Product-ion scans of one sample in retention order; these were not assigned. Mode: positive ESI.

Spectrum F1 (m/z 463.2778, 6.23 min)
M/Z,Intensity
105.042,11
109.073,12
119.059,9
135.093,8
149.109,9
165.070,19
355.215,377
356.220,89
357.224,15
373.226,21
461.316,10
463.278,1000

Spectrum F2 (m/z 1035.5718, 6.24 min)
M/Z,Intensity
184.054,138
259.155,354
260.157,146
489.204,272
528.269,151
561.267,247
593.276,242
693.360,181
694.372,229
732.421,145
766.429,168
936.572,149
969.577,534
970.576,316
971.586,224
1002.573,826
1003.585,474
1004.577,187
1032.695,154
1033.648,143
1033.705,167
1035.570,1000

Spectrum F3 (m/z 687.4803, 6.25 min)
M/Z,Intensity
95.056,19
109.074,27
121.075,19
184.055,33
207.081,33
289.130,22
317.200,38
319.213,62
331.178,51
333.194,35
335.210,51
373.226,26
375.242,36
391.241,66
392.242,21
561.375,90
562.379,25
575.390,60
576.393,28
684.450,31
685.465,450
687.481,1000

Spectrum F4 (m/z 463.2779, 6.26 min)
M/Z,Intensity
131.024,11
140.047,8
147.093,8
168.045,20
170.059,9
177.038,10
355.216,405
356.220,111
357.224,8
373.230,16
461.319,13
461.355,9
463.277,1000

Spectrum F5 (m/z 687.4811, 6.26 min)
M/Z,Intensity
109.075,31
184.052,32
277.202,22
282.266,21
317.194,37
319.214,48
331.179,49
333.197,31
335.208,90
373.191,23
373.226,25
375.243,37
391.238,59
392.237,36
559.357,44
561.372,96
573.382,20
575.394,29
576.398,22
684.454,38
685.466,615
687.480,1000

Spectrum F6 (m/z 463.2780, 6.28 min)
M/Z,Intensity
81.038,10
109.074,16
121.076,12
131.023,10
133.076,18
140.048,33
147.094,11
161.071,11
161.111,11
168.046,37
177.037,11
205.104,10
207.084,13
355.216,397
356.218,98
357.227,21
373.226,20
381.349,11
460.408,10
461.313,19
461.353,14
463.277,1000

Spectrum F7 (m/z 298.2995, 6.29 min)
M/Z,Intensity
95.059,59
102.063,117
116.080,90
119.061,34
133.075,65
142.100,37
145.079,65
158.132,37
197.113,37
256.247,66
257.265,31
266.985,41
296.223,36
298.299,1000

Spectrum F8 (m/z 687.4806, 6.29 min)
M/Z,Intensity
95.057,27
109.076,28
135.093,30
184.053,32
282.269,25
289.131,25
317.203,37
319.212,55
331.180,46
333.196,25
335.211,96
373.194,31
375.246,29
389.226,43
391.240,119
559.359,211
560.358,61
573.376,117
574.380,44
684.453,42
685.466,1000
687.482,945

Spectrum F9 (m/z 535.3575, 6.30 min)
M/Z,Intensity
82.981,90
109.075,80
135.054,172
163.051,99
177.068,327
178.075,280
179.085,1000
180.089,179
207.045,158
207.081,216
208.051,77
221.062,286
221.100,253
223.077,729
224.083,143
236.084,90
239.110,413
337.228,181
351.246,75
533.349,102
533.397,76
535.356,215

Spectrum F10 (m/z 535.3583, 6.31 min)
M/Z,Intensity
82.978,101
135.053,148
137.034,168
177.068,165
178.076,265
179.084,1000
180.085,84
207.044,70
207.081,221
210.069,67
221.063,73
221.097,308
222.070,72
222.099,59
223.078,925
224.081,143
239.111,238
337.222,74
381.215,59
507.271,86
533.346,124
535.360,240

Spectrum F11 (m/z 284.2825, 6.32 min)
M/Z,Intensity
88.046,46
102.063,104
116.081,20
130.097,27
144.115,15
186.166,17
200.182,16
228.216,13
240.252,15
282.211,33
284.283,1000

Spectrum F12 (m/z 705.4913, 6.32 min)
M/Z,Intensity
109.073,34
184.054,1000
185.059,42
211.042,41
335.210,110
391.241,48
392.242,32
407.236,41
433.250,36
463.261,98
464.260,37
547.359,109
549.377,48
575.353,331
576.355,117
577.367,60
603.388,45
687.479,64
688.487,29
702.462,69
703.477,217
705.493,315

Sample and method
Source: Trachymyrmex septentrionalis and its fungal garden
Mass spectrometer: impact HD
Study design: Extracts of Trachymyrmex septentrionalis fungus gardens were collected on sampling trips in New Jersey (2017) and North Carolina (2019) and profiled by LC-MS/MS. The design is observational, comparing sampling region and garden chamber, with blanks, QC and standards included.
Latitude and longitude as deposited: 39.71 N, 74.66 W
Material: fungus garden
Extract: dichloromethane:methanol 2:1
Chamber: bottom
Study: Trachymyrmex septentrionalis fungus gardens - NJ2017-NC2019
